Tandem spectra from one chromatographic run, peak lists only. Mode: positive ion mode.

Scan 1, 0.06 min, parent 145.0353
84.9599	13
97.0075	5
104.0086	4
118.9675	3
121.9662	14
122.0193	100
126.9555	4

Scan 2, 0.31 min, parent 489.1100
86.0965	3
104.1069	4
112.0506	8
137.0460	4
184.0734	100
226.0822	4
264.0397	87
280.0950	5
360.0609	23
378.0714	8

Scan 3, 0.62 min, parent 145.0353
72.0810	14
84.9599	14
97.0076	6
104.0089	5
112.1120	4
121.9663	9
122.0193	100

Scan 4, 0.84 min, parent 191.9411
58.0656	28
84.9598	2
107.0491	5
135.0441	100
170.9135	9
188.9246	15

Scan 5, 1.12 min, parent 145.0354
72.0812	3
84.9599	14
97.0076	5
121.9661	6
122.0193	100

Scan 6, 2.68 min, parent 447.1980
60.9158	5
70.0654	11
72.0812	12
86.0967	13
278.1145	8
447.1999	100

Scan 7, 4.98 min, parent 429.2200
90.1198	3
94.9405	3
153.0940	4
163.1492	4
224.1565	5
367.3570	5
429.2247	100

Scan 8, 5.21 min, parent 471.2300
184.0752	7
199.7946	6
229.0750	27
238.2527	13
298.2738	36
299.2772	7
333.1723	41
351.1848	100
369.1945	30

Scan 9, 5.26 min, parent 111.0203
55.0548	3
70.0656	2
70.9422	31
72.9375	3
77.9990	17
78.9991	7
79.0182	2
87.0042	69
88.0043	100
88.9525	11
89.0021	21
90.9478	3
96.0093	5
97.0097	34
98.0072	7

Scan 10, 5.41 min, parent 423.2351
65.9370	64
67.0546	79
91.9148	100
193.2242	72
195.1001	88
213.7893	73
267.0600	74
348.3853	81

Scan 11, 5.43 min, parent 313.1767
53.0644	4
71.9018	5
84.9598	13
145.0956	5
174.8999	13
220.9062	7
248.9012	33
252.0092	6
313.1764	100

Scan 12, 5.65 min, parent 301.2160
70.0652	13
88.0758	24
92.9991	13
106.0863	31
131.0855	14
148.9092	13
185.1328	23
245.0475	16
283.2056	22
301.2159	100

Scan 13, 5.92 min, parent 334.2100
53.9396	10
58.0656	9
58.8915	12
69.0702	12
75.9715	10
79.0545	12
81.0702	18
93.0696	21
98.9840	20
129.0550	13
147.1171	12
334.2058	100

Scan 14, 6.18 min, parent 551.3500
89.8649	5
95.0851	6
104.1068	4
111.9630	4
184.0735	22
213.9405	17
215.9568	47
228.9427	8
233.9620	6
271.9830	100
272.9869	6
341.9726	6
510.2129	28
542.8541	6
551.3544	22

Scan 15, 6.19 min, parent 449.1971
136.9313	30
154.9418	48
172.9526	51
184.0734	21
192.9581	10
210.9684	40
228.9787	14
342.2920	6
360.3424	7
376.1012	6
381.9226	6
431.1894	13
449.1974	100

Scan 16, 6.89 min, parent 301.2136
57.0703	3
104.1069	3
109.9927	1
112.9915	2
131.0016	2
131.0855	2
139.0751	3
184.0739	3
240.1004	2
255.2106	2
283.2057	3
293.8100	2
301.2138	100

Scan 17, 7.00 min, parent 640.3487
57.0704	3
60.0813	4
71.0858	3
86.0965	15
87.0442	5
87.0996	3
95.0856	3
115.0391	4
124.9998	6
184.0734	100
185.0770	21
186.0780	5
341.3045	3
455.3367	13

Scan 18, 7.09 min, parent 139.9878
56.9653	2
57.9353	18
74.0967	4
98.9613	11
116.9719	100
139.9878	6

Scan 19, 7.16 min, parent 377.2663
51.0268	3
57.9072	3
73.9566	3
150.0659	4
184.0738	5
377.2666	100

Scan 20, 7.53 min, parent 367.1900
116.9721	31
116.9845	6
131.0002	17
143.0001	7
145.0159	21
155.0369	6
157.0162	7
158.9953	26
170.9954	22
173.0109	51
174.9899	50
177.0054	33
181.0522	19
185.0107	11
189.0056	43
191.0210	9
203.0217	9
229.0734	6
285.1355	26
303.1460	100
321.1570	46
326.1645	8

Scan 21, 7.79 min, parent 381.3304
75.9074	2
129.0481	23
131.0274	2
145.0430	23
217.1817	2
246.2137	2
347.2889	2
363.3187	8
381.3296	100

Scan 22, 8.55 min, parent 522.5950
81.0702	6
109.1015	7
162.1827	6
236.1211	6
419.1436	7
519.5469	6
522.5965	100

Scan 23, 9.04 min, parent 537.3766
190.9185	5
225.1103	21
281.2946	27
282.2794	81
299.3048	10
495.3031	11
496.3033	23
510.5436	5
537.3768	100

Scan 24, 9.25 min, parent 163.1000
55.9346	2
71.9295	3
72.9374	22
90.9476	8
105.0333	3
113.9637	81
121.0762	3
122.0712	10
122.0836	2
123.0788	6
131.9740	23
140.0815	2
154.9901	2
163.0979	100

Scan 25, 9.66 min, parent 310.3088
74.9562	3
85.9594	3
142.9546	5
160.9664	5
244.8542	3
246.9771	37
264.9868	6
310.3094	100

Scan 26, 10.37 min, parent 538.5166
75.0682	4
264.2684	100
281.2946	26
282.2775	77
283.2820	12
299.3057	8
331.7939	6

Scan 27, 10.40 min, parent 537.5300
99.8859	3
101.8900	3
131.9618	4
160.8886	4
168.1037	4
238.7664	4
270.0388	4
281.2941	26
282.2787	100
299.3049	18
372.3510	4

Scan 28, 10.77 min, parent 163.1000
71.8980	5
105.0339	22
122.0711	9
123.0792	6
163.0977	100

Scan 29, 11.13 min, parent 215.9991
75.0992	5
87.9771	100
173.9890	39

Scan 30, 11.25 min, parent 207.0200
115.9641	100
116.9719	3
133.9747	20
156.9910	3
165.1139	3
165.9908	6
184.0013	11

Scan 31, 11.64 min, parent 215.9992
51.0195	3
52.9670	3
58.9476	3
70.9957	3
87.9771	100
118.0142	4
173.9887	36

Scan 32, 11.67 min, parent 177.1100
89.0598	100
119.1529	18
124.0942	18
136.0869	38

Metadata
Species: Mus musculus
MS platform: Q Exactive
Preparation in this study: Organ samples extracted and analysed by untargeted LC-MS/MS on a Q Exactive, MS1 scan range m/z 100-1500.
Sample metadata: sex: female; material: thymus
Dataset: ABX 3D Mouse Plates 22-28
MassIVE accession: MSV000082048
